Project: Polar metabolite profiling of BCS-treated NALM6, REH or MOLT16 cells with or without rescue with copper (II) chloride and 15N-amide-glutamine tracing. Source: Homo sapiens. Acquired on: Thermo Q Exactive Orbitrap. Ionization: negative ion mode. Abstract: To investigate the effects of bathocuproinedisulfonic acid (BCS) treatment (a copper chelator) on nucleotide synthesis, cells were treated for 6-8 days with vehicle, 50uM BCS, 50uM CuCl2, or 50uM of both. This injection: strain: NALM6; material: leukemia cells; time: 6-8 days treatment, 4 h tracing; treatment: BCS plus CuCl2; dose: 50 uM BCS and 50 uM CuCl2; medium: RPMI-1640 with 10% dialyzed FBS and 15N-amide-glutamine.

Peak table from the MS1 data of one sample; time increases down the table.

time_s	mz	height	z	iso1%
795	548.943	1.7e5	-	-
796	272.969	4.9e5	2	24
796	547.946	3.0e5	-	-
796	312.037	2.8e5	1	15
797	219.015	5.8e5	1	8
797	112.990	1.6e5	-	-
800	345.058	7.8e5	-	-
800	315.995	1.6e5	-	-
802	349.042	4.9e5	1	13
802	289.021	1.5e5	-	-
803	455.061	2.4e5	1	17
805	245.031	2.0e5	1	11
805	159.031	2.0e5	-	-
808	231.015	2.1e5	-	-
811	143.000	1.7e5	-	-
811	126.021	1.5e5	-	-
815	337.042	6.5e5	-	-
815	229.959	3.5e5	-	-
815	259.010	2.0e5	-	-
819	215.998	1.5e5	-	-
822	313.005	3.0e5	-	-
823	145.016	1.4e6	-	-
826	292.978	2.0e5	-	-
829	117.021	4.3e5	-	-
831	110.026	5.0e5	-	-
832	345.058	6.0e5	1	14
832	319.031	4.5e5	-	-
835	110.026	7.8e5	-	-
835	373.042	2.1e5	-	-
835	435.079	2.0e5	-	-
837	216.052	1.2e6	1	9
837	172.063	4.1e5	-	-
837	641.133	3.5e5	1	25
837	146.047	3.5e5	-	-
837	358.019	2.4e5	1	17
837	128.529	2.3e5	-	-
837	707.080	2.1e5	-	-
837	386.009	1.9e5	-	-
838	240.052	2.6e6	1	12
838	342.045	2.5e6	1	12
838	663.116	9.0e5	1	24
838	424.037	4.4e5	-	-
838	159.529	1.4e6	2	14
838	364.027	6.2e5	-	-
838	80.965	4.6e5	-	-
838	685.098	3.8e5	1	29
838	284.042	2.5e5	1	21
838	502.014	2.4e5	1	22
838	196.063	2.0e5	-	-
840	135.032	1.0e6	-	-
840	273.062	2.5e5	1	13
840	217.036	2.0e5	-	-
841	335.063	6.9e5	-	-
841	257.982	5.7e5	1	14
841	259.985	1.8e5	-	-
841	229.977	1.8e5	-	-
843	424.055	2.7e5	1	19
843	275.041	1.9e5	1	14
846	308.026	1.5e5	-	-
846	153.114	1.8e5	-	-
854	147.031	8.4e5	-	-
867	87.009	5.0e5	-	-
870	347.026	1.0e6	1	14
876	257.982	9.7e5	1	13
876	195.087	5.7e5	-	-
876	80.965	4.7e5	-	-
876	235.080	2.4e5	1	7
876	138.987	1.5e5	-	-
878	183.114	1.6e6	-	-
878	131.084	9.7e5	1	5
878	369.198	1.8e5	-	-
879	174.109	2.5e5	-	-
879	188.021	2.3e5	-	-
881	178.061	3.1e5	-	-
881	138.095	3.0e5	-	-
881	205.096	2.2e5	-	-
887	116.930	3.4e5	-	-
889	111.010	5.3e5	-	-
892	194.907	3.5e5	-	-
899	254.982	2.9e5	1	6
907	170.011	1.9e5	-	-
908	214.000	4.9e5	1	10
912	89.025	4.7e5	-	-
912	80.965	4.2e5	-	-
916	198.955	1.8e5	-	-
919	89.025	5.1e5	-	-
919	111.010	4.9e5	-	-
922	80.965	4.7e5	-	-
927	80.965	4.4e5	-	-
927	141.021	1.9e5	-	-
928	384.004	1.8e5	-	-
939	258.921	3.0e5	-	-
941	257.982	1.4e6	1	13
941	89.025	5.2e5	-	-
941	138.987	2.1e5	-	-
947	378.989	2.6e5	-	-
947	80.965	4.0e5	-	-
949	411.964	2.0e6	-	-
949	412.955	9.6e5	-	-
950	366.971	1.5e5	-	-
951	432.943	2.4e5	1	20
952	413.959	1.7e5	-	-
952	167.977	1.6e5	-	-
953	168.985	1.6e5	-	-
953	155.002	1.5e5	-	-
955	213.983	1.1e6	-	-
956	111.010	4.5e5	1	7
956	117.021	3.3e5	-	-
964	89.025	4.8e5	-	-
967	141.003	1.8e5	-	-
969	335.009	1.9e5	-	-
975	135.032	7.8e5	-	-
975	80.965	4.2e5	-	-
976	89.025	4.7e5	-	-
989	298.914	1.8e5	-	-
993	363.978	3.2e5	1	15
993	147.032	5.7e5	-	-
1006	89.025	4.7e5	-	-
1015	80.965	4.2e5	-	-
1023	89.025	4.7e5	-	-
1029	406.903	2.5e5	1	20
1035	101.025	3.5e5	-	-
1040	166.056	2.1e5	-	-
1049	172.959	1.1e6	-	-
1049	89.025	4.8e5	-	-
1049	154.949	4.6e5	-	-
1049	232.926	2.1e5	-	-
1060	101.025	3.6e5	-	-
1061	80.965	4.3e5	-	-
1061	328.926	4.0e5	-	-
1067	89.025	4.8e5	-	-
1075	314.887	2.1e5	-	-
1083	250.948	2.9e5	-	-
1087	257.982	3.1e5	-	-
1088	89.025	4.4e5	-	-
1088	154.961	1.6e5	-	-
1091	80.965	3.9e5	-	-
1092	101.025	3.3e5	-	-
1095	172.972	2.0e5	-	-
1098	254.920	2.0e5	-	-
1100	89.025	4.8e5	1	4
1100	122.969	4.0e5	-	-
1112	365.993	2.5e5	-	-
1114	180.959	1.9e5	-	-
1115	204.914	2.0e5	-	-
1117	244.906	2.0e5	-	-
1117	246.931	1.7e5	1	15
1117	310.878	1.8e5	-	-
1118	350.871	1.5e5	-	-
1122	94.993	4.3e5	-	-
1123	135.032	7.7e5	-	-
1123	99.009	2.9e5	-	-
1126	140.980	8.5e5	-	-
1128	135.031	7.9e5	-	-
1129	144.977	1.3e6	-	-
1129	803.403	1.5e5	-	-
1131	767.748	1.5e5	-	-
1132	99.009	3.1e5	-	-
1132	789.739	2.9e5	-	-
1132	228.948	1.7e5	-	-
1133	82.975	1.2e6	-	-
1133	162.954	5.0e5	-	-
1133	122.973	1.9e5	-	-
1133	732.427	1.8e5	-	-
1135	80.012	2.7e6	-	-
1135	162.905	4.0e5	-	-
1135	228.839	3.1e5	-	-
1135	122.932	2.0e5	-	-
1135	838.391	1.8e5	-	-
1135	100.002	1.7e5	-	-
1135	188.871	1.6e5	-	-
1135	334.732	1.5e5	-	-
1136	162.954	8.4e5	-	-
1136	163.995	3.9e5	-	-
1136	188.931	3.7e5	-	-
1136	898.707	2.3e5	-	-
1136	310.878	2.1e5	-	-
1136	874.044	2.1e5	-	-
1136	103.414	1.5e5	-	-
1138	378.886	3.4e5	-	-
1138	369.386	2.7e5	-	-
1138	439.863	2.0e5	-	-
1138	188.957	2.0e5	-	-
1138	878.710	1.9e5	-	-
1138	684.108	1.7e5	-	-
1138	396.971	1.7e5	-	-
1138	458.827	1.7e5	-	-
1138	268.939	1.6e5	-	-
1139	352.863	4.3e5	-	-
1139	478.858	1.8e5	-	-
1139	228.920	9.8e5	-	-
1139	803.404	2.9e5	-	-
1139	860.381	2.6e5	-	-
1139	356.905	2.3e5	-	-
1139	122.933	2.2e5	-	-
1139	200.958	2.1e5	-	-
1139	101.990	1.7e5	-	-
1141	184.969	3.1e6	-	-
1141	189.944	1.5e6	-	-
1141	754.083	1.2e6	-	-
1141	246.898	5.8e5	-	-
1141	560.818	5.0e5	-	-
1141	185.977	4.9e5	-	-
1141	124.973	4.7e5	-	-
1141	580.813	3.9e5	-	-
1141	122.974	3.6e5	-	-
1141	335.398	3.2e5	-	-
1141	79.865	3.0e5	-	-
1141	400.904	2.4e5	-	-
1141	449.861	2.3e5	-	-
1141	754.752	2.1e5	-	-
1141	76.200	2.1e5	-	-
1141	315.903	2.1e5	-	-
1141	438.866	1.8e5	-	-
1142	348.388	2.9e6	1	7
1142	401.370	2.6e6	1	9
1142	336.901	1.9e6	-	-
1142	826.731	5.7e5	-	-
1142	286.891	5.1e5	-	-
1142	932.695	4.5e5	-	-
1142	100.002	3.6e5	-	-
1142	590.816	3.5e5	-	-
1142	165.021	3.0e5	-	-
1142	150.964	2.6e5	-	-
1142	896.037	2.5e5	-	-
1142	394.852	1.8e5	-	-
1142	70.313	1.8e5	-	-
1142	655.291	1.5e5	-	-
1143	312.915	3.0e6	-	-
1143	484.851	1.2e6	1	17
1144	758.754	1.3e6	-	-
1144	802.737	1.3e6	-	-
1144	789.404	1.2e6	-	-
1144	767.414	1.1e6	-	-
1144	950.686	9.8e5	-	-
1144	654.789	9.2e5	-	-
1144	772.245	7.5e5	-	-
1144	739.260	7.2e5	2	101
1144	270.929	7.1e5	-	-
1144	123.972	6.9e5	-	-
1144	180.927	6.7e5	-	-
1144	580.313	6.6e5	-	-
1144	825.227	6.2e5	-	-
1144	696.771	6.2e5	-	-
1144	134.975	6.1e5	-	-
1144	895.703	4.3e5	-	-
1144	760.754	3.6e5	-	-
1144	789.738	3.6e5	-	-
1144	673.795	3.3e5	-	-
1144	306.922	3.3e5	-	-
1144	692.783	3.0e5	-	-
1144	588.836	3.0e5	-	-
1144	567.831	2.9e5	-	-
1144	354.893	2.8e5	-	-
1144	103.414	2.8e5	-	-
1144	73.978	2.7e5	-	-
1144	123.005	2.5e5	-	-
1144	116.964	2.4e5	-	-
1144	732.427	2.2e5	-	-
1144	189.010	2.2e5	-	-
1144	720.767	2.2e5	-	-
1144	146.988	2.2e5	-	-
1144	220.919	1.8e5	-	-
1144	100.219	1.8e5	-	-
1145	653.797	2.9e5	-	-
1145	791.740	2.9e6	1	20
1145	80.012	2.9e6	-	-
1145	453.851	2.7e6	1	7
1145	96.988	2.5e6	-	-
1145	309.951	2.1e6	-	-
1145	908.707	2.0e6	1	10
1145	983.672	1.1e6	-	-
1145	860.047	1.1e6	-	-
1145	666.281	1.0e6	2	57
1145	295.405	9.4e5	-	-
1145	171.962	9.4e5	-	-
1145	970.682	9.2e5	-	-
1145	873.378	8.7e5	-	-
1145	683.440	6.3e5	-	-
1145	91.640	5.8e5	-	-
1145	188.932	5.4e5	-	-
1145	420.864	4.6e5	-	-
1145	122.964	3.7e5	-	-
1145	838.391	3.3e5	-	-
1145	168.963	3.3e5	-	-
1145	803.070	3.1e5	-	-
1145	481.888	2.9e5	-	-
1145	813.735	2.9e5	-	-
1145	225.969	2.9e5	-	-
1145	620.813	2.0e5	-	-
1145	354.860	1.8e5	-	-
1145	82.087	1.8e5	-	-
1145	648.118	1.7e5	-	-
1145	359.892	1.6e5	-	-
1146	315.402	3.7e5	-	-
1146	368.384	2.4e6	-	-
1146	844.722	2.3e6	1	15
1146	877.708	2.1e6	-	-
1146	652.790	2.1e6	-	-
1146	897.704	1.8e6	-	-
1146	277.925	1.2e6	-	-
1146	613.299	9.9e5	-	-
1146	931.694	9.7e5	-	-
1146	895.369	9.2e5	-	-
1146	686.277	8.7e5	2	60
1146	167.962	5.2e5	-	-
1146	228.840	4.9e5	-	-
1146	402.884	3.8e5	-	-
1146	165.974	3.7e5	-	-
1146	82.973	3.6e5	-	-
1146	244.964	2.9e5	-	-
1148	661.450	2.0e5	-	-
1148	440.893	2.0e5	-	-
1148	204.971	2.9e6	-	-
1148	270.943	2.6e6	1	8
1148	310.935	2.1e6	-	-
1148	203.987	1.9e6	-	-
1148	402.872	1.8e6	-	-
1148	376.907	1.7e6	-	-
1148	82.975	1.6e6	-	-
1148	164.965	1.5e6	-	-
1148	416.900	1.4e6	-	-
1148	825.729	1.3e6	-	-
1148	719.263	1.1e6	2	81
1148	480.853	1.1e6	-	-
1148	228.944	1.1e6	-	-
1148	162.969	1.0e6	-	-
1148	864.718	1.0e6	-	-
1148	482.872	9.8e5	-	-
1148	190.956	8.6e5	-	-
1148	547.829	8.6e5	-	-
1148	256.927	8.4e5	-	-
1148	400.896	7.1e5	-	-
1148	792.242	7.1e5	-	-
1148	334.917	6.6e5	-	-
1148	548.830	6.5e5	-	-
1148	294.921	6.3e5	-	-
1148	296.919	6.3e5	-	-
1148	845.224	6.0e5	2	59
1148	237.933	5.8e5	-	-
1148	343.897	5.5e5	-	-
1148	966.011	4.3e5	-	-
1148	873.713	3.7e5	-	-
1148	468.856	3.3e5	-	-
1148	243.980	3.0e5	-	-
1148	246.943	2.8e5	-	-
1148	931.191	2.8e5	-	-
1148	73.978	2.6e5	-	-
1148	489.854	2.5e5	-	-
1148	70.313	2.5e5	-	-
1148	416.947	2.5e5	-	-
1148	268.939	2.5e5	-	-
1148	98.025	2.5e5	-	-
1148	527.331	2.3e5	2	72
1148	91.638	2.2e5	-	-
1148	388.888	2.1e5	-	-
1148	182.924	2.1e5	-	-
1148	205.967	1.8e5	-	-
1148	268.808	1.7e5	-	-
1148	439.863	1.7e5	-	-
1148	387.879	1.6e5	-	-
1149	526.829	1.5e6	1	11
1149	684.108	2.3e5	-	-
1149	440.836	1.6e5	-	-
1149	206.951	3.2e6	-	-
1149	272.922	2.2e6	-	-
1149	368.884	1.7e6	-	-
1149	348.888	1.5e6	-	-
1149	296.908	1.4e6	-	-
1149	162.955	8.7e5	-	-
1149	633.295	7.8e5	2	72
1149	732.092	7.6e5	-	-
1149	156.956	6.8e5	-	-
1149	228.923	6.8e5	-	-
1149	124.003	5.9e5	-	-
1149	362.892	5.4e5	-	-
1149	898.206	5.1e5	-	-
1149	878.209	4.9e5	2	66
1149	334.880	4.5e5	-	-
1149	760.753	4.3e5	-	-
1149	163.018	3.6e5	-	-
1149	866.718	3.5e5	-	-
1149	408.884	3.3e5	-	-
1149	454.352	3.0e5	-	-
1149	789.739	3.0e5	-	-
1149	356.904	2.7e5	-	-
1149	83.726	2.2e5	-	-
1149	347.908	2.0e5	-	-
1149	228.914	2.0e5	-	-
1149	295.042	1.9e5	-	-
1149	73.728	1.8e5	-	-
1150	294.770	2.7e5	-	-
1150	334.734	2.6e5	-	-
1151	560.316	1.0e6	1	14
1151	269.928	9.5e5	-	-
1151	838.056	8.6e5	-	-
1151	164.979	8.1e5	-	-
1151	162.907	6.1e5	-	-
1151	719.096	3.8e5	-	-
1151	392.855	3.2e5	-	-
